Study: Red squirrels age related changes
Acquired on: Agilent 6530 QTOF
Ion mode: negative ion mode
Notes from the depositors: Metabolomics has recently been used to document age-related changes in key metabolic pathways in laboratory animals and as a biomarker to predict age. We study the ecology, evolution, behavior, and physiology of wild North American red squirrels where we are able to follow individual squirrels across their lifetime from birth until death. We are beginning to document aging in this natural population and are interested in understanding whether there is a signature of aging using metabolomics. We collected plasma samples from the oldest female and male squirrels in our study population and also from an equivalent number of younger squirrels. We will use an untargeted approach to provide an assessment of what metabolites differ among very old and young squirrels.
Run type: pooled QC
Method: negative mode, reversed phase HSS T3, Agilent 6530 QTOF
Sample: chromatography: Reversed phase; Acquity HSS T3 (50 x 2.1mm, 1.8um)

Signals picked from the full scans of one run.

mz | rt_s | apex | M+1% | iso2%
230.899 | 35 | 1.7e4 | - | -
356.846 | 35 | 1.6e4 | - | -
354.849 | 35 | 1.5e4 | - | -
482.792 | 35 | 1.0e4 | - | -
424.833 | 35 | 9.7e3 | - | -
286.861 | 35 | 3.3e4 | - | -
288.858 | 35 | 3.3e4 | - | -
346.817 | 35 | 1.3e4 | - | -
344.820 | 35 | 1.1e4 | - | -
290.855 | 35 | 1.0e4 | - | -
278.830 | 36 | 3.6e4 | - | -
276.832 | 36 | 2.7e4 | - | -
280.827 | 36 | 1.7e4 | - | -
220.871 | 36 | 1.6e4 | - | -
218.874 | 36 | 1.6e4 | - | -
336.789 | 36 | 1.1e4 | - | -
179.056 | 36 | 7.5e4 | - | -
92.929 | 36 | 6.4e4 | - | -
94.926 | 36 | 4.0e4 | - | -
225.061 | 36 | 3.9e4 | - | -
89.025 | 36 | 1.4e4 | - | -
154.062 | 36 | 1.3e4 | - | -
268.801 | 37 | 5.9e4 | - | -
145.062 | 37 | 5.6e4 | - | -
266.804 | 37 | 3.8e4 | - | -
270.798 | 37 | 3.6e4 | - | -
150.887 | 37 | 3.3e4 | - | -
152.884 | 37 | 2.9e4 | - | -
210.842 | 37 | 2.4e4 | - | -
326.760 | 37 | 2.2e4 | - | -
208.845 | 37 | 1.9e4 | - | -
560.591 | 37 | 1.8e4 | - | -
328.757 | 37 | 1.8e4 | - | -
444.674 | 37 | 1.7e4 | - | -
502.632 | 37 | 1.7e4 | - | -
442.677 | 37 | 1.6e4 | - | -
384.718 | 37 | 1.5e4 | - | -
562.588 | 37 | 1.5e4 | - | -
386.715 | 37 | 1.4e4 | - | -
212.839 | 37 | 1.4e4 | - | -
558.593 | 37 | 1.2e4 | - | -
500.635 | 37 | 1.2e4 | - | -
324.763 | 37 | 1.1e4 | - | -
504.630 | 37 | 1.1e4 | - | -
272.796 | 37 | 1.1e4 | - | -
154.881 | 37 | 1.1e4 | - | -
215.034 | 39 | 3.1e6 | 7 | 35
219.042 | 39 | 2.9e4 | - | -
174.089 | 39 | 2.4e4 | - | -
195.050 | 39 | 2.3e4 | - | -
292.073 | 39 | 9.9e3 | - | -
135.030 | 40 | 2.7e5 | - | -
185.022 | 40 | 1.5e4 | - | -
130.062 | 40 | 1.3e4 | - | -
955.972 | 40 | 1.3e4 | 20 | 38
377.086 | 41 | 1.4e5 | 13 | 35
435.044 | 41 | 2.9e4 | 13 | 64
425.080 | 41 | 1.8e4 | 21 | 12
274.104 | 41 | 1.7e4 | - | -
256.059 | 41 | 1.5e4 | - | -
286.041 | 41 | 1.4e4 | - | -
539.138 | 41 | 1.2e4 | 24 | 37
343.996 | 41 | 1.2e4 | 17 | 50
173.092 | 41 | 1.1e4 | - | -
133.014 | 41 | 2.6e5 | - | -
254.981 | 41 | 8.7e4 | 8 | 7
264.057 | 41 | 2.8e4 | - | -
167.020 | 41 | 2.5e4 | - | -
119.035 | 41 | 2.3e4 | 6 | -
144.030 | 41 | 2.1e4 | - | -
149.045 | 41 | 1.7e4 | - | -
228.080 | 41 | 1.4e4 | - | -
199.037 | 41 | 1.4e4 | 10 | -
115.003 | 41 | 1.3e4 | - | -
207.050 | 41 | 1.2e4 | - | -
266.055 | 41 | 1.1e4 | - | -
231.061 | 41 | 1.0e4 | - | -
243.061 | 41 | 1.0e4 | 12 | -
105.019 | 42 | 2.0e4 | - | -
145.014 | 43 | 1.9e5 | - | -
101.025 | 43 | 3.0e4 | - | -
279.039 | 43 | 2.4e4 | - | -
87.009 | 43 | 1.1e4 | - | -
197.807 | 43 | 3.9e4 | 2 | 46
195.810 | 43 | 3.2e4 | 3 | -
359.026 | 43 | 1.7e4 | - | -
175.026 | 43 | 1.5e4 | - | -
381.010 | 43 | 1.1e4 | - | -
328.919 | 43 | 1.0e4 | - | -
272.958 | 43 | 1.0e4 | - | -
248.979 | 44 | 6.0e4 | 6 | 35
111.009 | 44 | 3.2e4 | 7 | -
270.960 | 44 | 2.7e4 | - | -
191.020 | 45 | 1.2e6 | 7 | 2
405.029 | 45 | 1.6e5 | 13 | -
427.011 | 45 | 5.4e4 | 14 | -
619.038 | 45 | 3.3e4 | 18 | -
641.019 | 45 | 2.6e4 | 21 | -
448.992 | 45 | 2.3e4 | - | -
524.978 | 45 | 1.6e4 | 16 | -
663.001 | 45 | 1.2e4 | - | -
288.988 | 45 | 1.1e4 | 9 | -
310.969 | 45 | 3.4e4 | 8 | 7
332.951 | 45 | 1.0e4 | - | -
147.029 | 47 | 1.3e4 | - | -
173.009 | 51 | 4.1e4 | 9 | -
146.983 | 51 | 3.3e4 | 4 | 31
129.019 | 51 | 1.0e4 | - | -
269.088 | 52 | 5.4e4 | 11 | 3
201.038 | 52 | 9.3e4 | 7 | -
187.042 | 52 | 3.0e4 | 8 | -
125.001 | 52 | 2.6e4 | - | -
208.974 | 52 | 2.4e4 | 6 | 7
313.051 | 52 | 1.1e4 | 12 | -
126.999 | 52 | 1.1e4 | - | -
89.110 | 53 | 4.1e4 | - | -
128.035 | 55 | 1.8e5 | - | -
240.049 | 55 | 1.6e4 | - | -
129.035 | 55 | 1.3e4 | 12 | -
101.025 | 55 | 1.3e4 | 6 | -
145.014 | 55 | 7.6e4 | - | -
243.062 | 56 | 1.4e4 | 12 | -
279.041 | 57 | 1.3e4 | - | -
89.025 | 59 | 7.0e5 | 3 | 1
179.056 | 59 | 5.7e4 | - | -
135.029 | 59 | 2.4e4 | 7 | 7
205.036 | 59 | 1.1e4 | - | -
167.021 | 61 | 3.0e4 | 8 | -
133.050 | 61 | 1.2e4 | 8 | -
147.027 | 61 | 9.8e3 | - | -
303.036 | 62 | 2.3e4 | 11 | 7
115.004 | 62 | 2.2e4 | - | -
191.020 | 63 | 8.2e5 | 6 | 2
405.029 | 63 | 4.9e4 | 14 | 5
310.969 | 63 | 3.5e4 | 9 | 8
288.988 | 63 | 2.6e4 | - | -
111.009 | 63 | 2.1e4 | 6 | -
427.011 | 63 | 9.7e3 | 14 | -
248.980 | 64 | 1.1e4 | - | -
135.031 | 66 | 3.9e4 | 7 | 5
195.810 | 71 | 9.9e3 | - | -
197.807 | 73 | 1.2e4 | 5 | 53
128.035 | 74 | 6.7e4 | - | -
115.003 | 76 | 1.1e4 | 7 | -
151.026 | 80 | 4.9e4 | 7 | -
180.066 | 83 | 8.5e4 | 10 | 1
117.019 | 83 | 7.5e4 | 5 | -
279.039 | 83 | 6.4e4 | 11 | 33
209.011 | 84 | 1.0e4 | 11 | -
243.062 | 86 | 1.6e4 | 13 | -
289.067 | 86 | 1.3e4 | 15 | -
189.040 | 86 | 1.7e4 | - | -
162.838 | 92 | 1.4e4 | - | -
161.044 | 93 | 2.9e4 | 8 | -
160.841 | 93 | 1.5e4 | - | -
103.040 | 94 | 2.6e4 | 5 | -
117.019 | 94 | 1.6e4 | - | -
171.027 | 94 | 1.4e4 | - | -
229.069 | 94 | 1.2e4 | 15 | -
130.087 | 98 | 6.6e4 | 7 | -
207.086 | 98 | 1.3e4 | - | -
215.035 | 99 | 1.4e4 | - | -
198.074 | 99 | 1.0e4 | 13 | -
129.060 | 105 | 4.0e4 | - | -
365.041 | 114 | 1.5e4 | 17 | 11
267.074 | 114 | 4.2e5 | 11 | 2
535.155 | 114 | 9.3e4 | 24 | 5
303.050 | 114 | 6.4e4 | 13 | 33
335.061 | 114 | 2.5e4 | 14 | -
557.137 | 114 | 2.0e4 | 28 | 8
96.960 | 114 | 1.2e4 | - | -
325.032 | 115 | 1.0e4 | - | -
142.051 | 134 | 1.5e4 | 9 | -
167.047 | 140 | 1.4e4 | 8 | -
115.040 | 142 | 6.3e4 | 6 | -
188.986 | 155 | 5.0e5 | 7 | 5
164.071 | 155 | 1.8e5 | 10 | 1
232.058 | 156 | 2.0e4 | - | -
117.055 | 156 | 1.5e4 | 7 | -
119.036 | 172 | 1.1e4 | 8 | -
136.991 | 174 | 1.0e4 | 9 | -
117.056 | 185 | 2.0e4 | 7 | -
172.991 | 189 | 1.1e5 | 7 | -
160.842 | 189 | 1.0e4 | - | -
461.094 | 190 | 1.2e4 | 24 | 6
218.103 | 203 | 6.2e4 | 12 | 2
461.094 | 216 | 1.9e4 | 23 | 6
117.056 | 217 | 8.1e4 | 6 | -
212.002 | 219 | 1.4e4 | - | -
145.051 | 221 | 8.6e4 | 7 | 1
203.083 | 222 | 3.3e5 | 14 | 24
407.173 | 222 | 7.8e4 | 27 | 49
429.155 | 222 | 2.6e4 | 28 | 60
239.059 | 222 | 2.6e4 | 14 | 57
261.041 | 223 | 1.5e4 | 15 | 55
271.070 | 223 | 1.9e4 | - | -
181.050 | 236 | 5.6e4 | 10 | 2
254.081 | 237 | 2.4e4 | 14 | 34
218.104 | 238 | 1.9e4 | 13 | -
203.001 | 239 | 1.1e4 | 10 | 8
307.043 | 246 | 2.9e4 | 17 | -
285.062 | 247 | 5.0e5 | 12 | 2
571.132 | 247 | 1.2e5 | 27 | 6
593.113 | 247 | 2.3e4 | 27 | 12
409.926 | 247 | 9.9e3 | 17 | 66
160.842 | 249 | 1.0e4 | 5 | 90
258.992 | 259 | 5.9e4 | - | -
269.066 | 262 | 4.9e4 | 13 | 3
129.056 | 269 | 1.8e5 | 7 | -
242.997 | 284 | 4.3e4 | 11 | 6
129.056 | 294 | 2.4e5 | 7 | -
330.096 | 295 | 1.0e4 | 19 | -
338.892 | 296 | 1.5e4 | 12 | 94
178.051 | 296 | 5.3e5 | 10 | 1
357.109 | 296 | 3.0e4 | 23 | 3
379.091 | 296 | 2.2e4 | 21 | -
214.027 | 296 | 1.3e4 | 16 | 33
246.038 | 297 | 1.8e4 | - | -
236.009 | 297 | 1.0e4 | - | -
137.024 | 311 | 1.3e4 | 7 | -
273.007 | 316 | 1.9e4 | 14 | -
137.037 | 329 | 1.5e4 | 9 | -
205.025 | 329 | 1.1e4 | 9 | -
131.071 | 340 | 4.0e4 | 7 | -
299.077 | 346 | 1.4e4 | 15 | 5
192.066 | 347 | 7.1e4 | 11 | 2
212.979 | 347 | 3.1e4 | 5 | -
168.989 | 347 | 1.9e4 | 4 | -
250.071 | 351 | 1.1e4 | 13 | 4
159.066 | 353 | 1.4e4 | 9 | -
165.019 | 354 | 4.3e4 | 10 | 2
131.071 | 379 | 1.3e4 | 8 | -
361.130 | 390 | 1.2e4 | 23 | 6
131.071 | 394 | 2.0e4 | 8 | -
249.088 | 397 | 1.2e4 | 19 | -
165.055 | 400 | 6.4e4 | 11 | -
345.134 | 405 | 1.8e4 | 20 | 4
199.007 | 432 | 2.1e4 | - | -
165.055 | 435 | 4.4e4 | 11 | -
172.097 | 441 | 3.0e4 | 10 | -
345.135 | 454 | 4.7e4 | 21 | 3
206.082 | 473 | 2.4e4 | 14 | -
295.082 | 481 | 3.5e4 | 15 | 3
245.093 | 487 | 2.4e4 | 16 | 2
137.024 | 505 | 2.4e4 | 10 | -
173.082 | 508 | 3.4e4 | 9 | -
345.135 | 520 | 1.2e6 | 21 | 3
691.278 | 520 | 1.0e6 | 44 | 11
713.259 | 520 | 1.4e5 | 41 | 11
381.111 | 520 | 1.2e5 | 20 | 33
505.977 | 520 | 1.5e4 | 24 | 97
816.142 | 520 | 1.2e4 | 44 | 73
413.122 | 521 | 3.8e4 | - | -
403.093 | 522 | 1.2e4 | - | -
204.066 | 526 | 1.4e4 | 12 | -
311.092 | 529 | 2.8e4 | 19 | -
415.137 | 544 | 1.1e4 | 22 | 6
347.151 | 545 | 1.3e5 | 21 | 3
383.127 | 545 | 1.6e4 | 23 | 34
405.115 | 545 | 1.0e4 | 23 | 17
203.129 | 639 | 1.1e4 | 12 | -
179.035 | 640 | 1.8e4 | 11 | -
473.146 | 642 | 5.2e4 | 25 | 5
187.097 | 657 | 1.8e5 | 10 | 1
209.079 | 657 | 1.6e4 | 11 | -
309.101 | 690 | 3.5e4 | 16 | 8
509.240 | 705 | 1.6e4 | 27 | -
829.305 | 710 | 1.1e4 | 79 | -
159.102 | 715 | 1.2e4 | 10 | -
389.124 | 724 | 1.4e4 | 22 | -
155.071 | 730 | 2.3e4 | 10 | -
157.087 | 737 | 2.6e4 | 10 | 1
527.250 | 737 | 2.0e4 | 32 | 7
345.156 | 757 | 5.9e4 | 18 | 4
507.224 | 766 | 1.1e4 | 33 | -
511.255 | 787 | 1.7e4 | 30 | 8
201.113 | 790 | 1.3e4 | 13 | -
385.187 | 791 | 1.6e4 | 21 | 8
159.102 | 797 | 4.7e4 | 10 | 1
395.163 | 815 | 1.1e4 | 23 | 33
513.271 | 820 | 1.5e4 | 29 | 8
185.118 | 825 | 1.2e4 | 14 | -
513.271 | 841 | 2.0e4 | 30 | 8
407.208 | 842 | 1.1e5 | 23 | 7
397.179 | 842 | 5.8e4 | 23 | 34
689.302 | 844 | 9.9e3 | 39 | 9
687.287 | 847 | 1.9e4 | 37 | -
493.245 | 847 | 4.2e4 | 28 | 6
157.087 | 849 | 3.6e4 | 8 | 2
359.171 | 858 | 2.1e4 | 21 | 4
689.304 | 863 | 2.3e4 | 33 | 11
511.255 | 891 | 1.4e4 | 32 | -
511.255 | 902 | 1.5e4 | 29 | -
183.102 | 905 | 1.8e4 | 11 | 3
215.128 | 905 | 1.3e4 | 14 | -
513.270 | 908 | 2.0e4 | 30 | 7
229.145 | 913 | 2.4e5 | 13 | 1
297.132 | 913 | 2.4e4 | 13 | -
453.213 | 930 | 1.2e4 | 29 | 6
513.270 | 937 | 1.3e4 | - | -
185.118 | 937 | 1.7e4 | 12 | -
511.255 | 943 | 1.4e4 | - | -
119.036 | 947 | 2.4e4 | 8 | -
112.986 | 947 | 1.9e4 | - | -
513.271 | 955 | 1.4e4 | - | -
495.260 | 960 | 9.7e3 | 32 | -
185.118 | 963 | 1.5e5 | 11 | 1
307.061 | 964 | 2.6e4 | - | -
253.107 | 964 | 1.0e4 | - | -
511.256 | 972 | 4.1e4 | 36 | -
497.276 | 972 | 2.1e4 | 29 | 6
455.229 | 991 | 5.9e4 | 25 | 6
511.255 | 1002 | 1.3e4 | 28 | 12
299.186 | 1003 | 1.3e4 | 19 | -
329.233 | 1017 | 1.2e4 | 20 | -
343.177 | 1021 | 9.5e4 | 19 | 4
185.118 | 1028 | 1.6e4 | 12 | -
301.202 | 1034 | 3.8e4 | 21 | 2
187.134 | 1050 | 1.4e5 | 11 | 1
194.082 | 1053 | 5.1e4 | 12 | 2
293.176 | 1055 | 1.6e4 | 17 | -
287.223 | 1058 | 4.4e4 | 21 | 3
660.168 | 1105 | 1.4e4 | 41 | 12
514.286 | 1115 | 6.5e5 | 29 | 9
435.203 | 1115 | 2.3e5 | 25 | 5
503.190 | 1115 | 1.2e4 | 28 | 7
471.180 | 1115 | 1.0e4 | 32 | 37
871.412 | 1115 | 9.8e3 | 51 | 17
582.272 | 1116 | 2.2e4 | 31 | 12
333.192 | 1126 | 1.4e4 | 21 | -
673.307 | 1128 | 1.1e4 | 38 | 11
578.355 | 1140 | 1.6e4 | 29 | 8
541.339 | 1145 | 1.5e4 | 38 | 8
371.207 | 1147 | 9.7e3 | 22 | 5
371.208 | 1158 | 2.1e4 | 19 | -
416.302 | 1164 | 2.7e4 | 24 | 5
437.219 | 1166 | 2.0e5 | 24 | 4
505.205 | 1166 | 1.3e4 | 29 | 8
387.182 | 1168 | 1.4e4 | 25 | 6
347.208 | 1181 | 1.2e4 | 19 | -
525.344 | 1181 | 6.1e4 | 32 | 7
515.315 | 1181 | 1.6e4 | 31 | 39
311.223 | 1183 | 1.4e4 | 19 | -
411.202 | 1188 | 2.5e4 | 24 | 6
347.208 | 1201 | 7.1e4 | 19 | 4
525.345 | 1202 | 4.3e5 | 30 | 6
515.315 | 1202 | 8.7e4 | 31 | 35
995.660 | 1202 | 2.2e4 | 63 | 51
495.260 | 1204 | 1.6e4 | 33 | 8
498.290 | 1213 | 7.1e4 | 29 | 10
311.223 | 1215 | 1.0e4 | 18 | -
611.380 | 1221 | 1.2e4 | 36 | 10
313.239 | 1224 | 3.8e4 | 22 | 3
385.224 | 1225 | 1.2e5 | 21 | 4
221.154 | 1227 | 9.7e3 | 15 | -
612.318 | 1232 | 1.3e4 | 39 | 9
397.224 | 1232 | 1.1e5 | 22 | 4
407.280 | 1236 | 1.4e4 | 29 | 7
498.290 | 1239 | 1.8e4 | 34 | 10
116.928 | 1248 | 1.2e4 | - | -
373.223 | 1248 | 2.4e4 | 21 | 5
315.254 | 1253 | 1.5e4 | 21 | -
389.218 | 1253 | 1.1e4 | 21 | -
361.223 | 1254 | 2.2e4 | 19 | 4
445.297 | 1258 | 1.0e4 | 28 | 7
100.934 | 1262 | 1.2e4 | 15 | -
361.224 | 1265 | 4.1e4 | 21 | 3
130.944 | 1265 | 1.5e4 | - | -
315.254 | 1278 | 2.7e4 | 20 | -
285.207 | 1278 | 2.3e4 | 17 | -
485.259 | 1287 | 1.1e4 | 31 | -
271.228 | 1288 | 1.7e4 | 18 | 4
265.148 | 1288 | 2.9e4 | - | -
315.197 | 1293 | 1.1e4 | 28 | -
753.407 | 1294 | 2.7e4 | 42 | 11
376.201 | 1294 | 2.5e4 | 49 | -
295.228 | 1296 | 7.1e4 | 19 | -
512.299 | 1299 | 4.6e4 | 27 | 5
375.239 | 1302 | 2.0e4 | - | -
333.205 | 1302 | 1.1e4 | 27 | -
562.316 | 1303 | 1.3e5 | 30 | 6
311.223 | 1303 | 1.3e5 | 18 | -
552.287 | 1303 | 2.1e4 | 30 | 37
630.302 | 1303 | 9.7e3 | 35 | 10
474.263 | 1305 | 1.9e4 | 27 | -
297.153 | 1307 | 2.4e4 | 20 | 8
295.228 | 1307 | 2.0e4 | 21 | -
391.286 | 1308 | 4.6e4 | 28 | 6
378.242 | 1309 | 7.0e4 | 20 | -
319.228 | 1310 | 1.9e4 | 20 | -
297.243 | 1310 | 8.8e4 | 20 | -
337.238 | 1310 | 2.6e4 | 21 | -
557.442 | 1310 | 2.2e4 | 35 | 9
299.097 | 1310 | 1.3e4 | 25 | -
318.069 | 1310 | 9.9e3 | - | -
365.231 | 1310 | 9.8e3 | 23 | -
199.170 | 1311 | 6.5e4 | 14 | -
267.158 | 1311 | 1.7e4 | 16 | -
482.281 | 1311 | 1.4e4 | - | -
716.487 | 1311 | 1.3e4 | 48 | 13
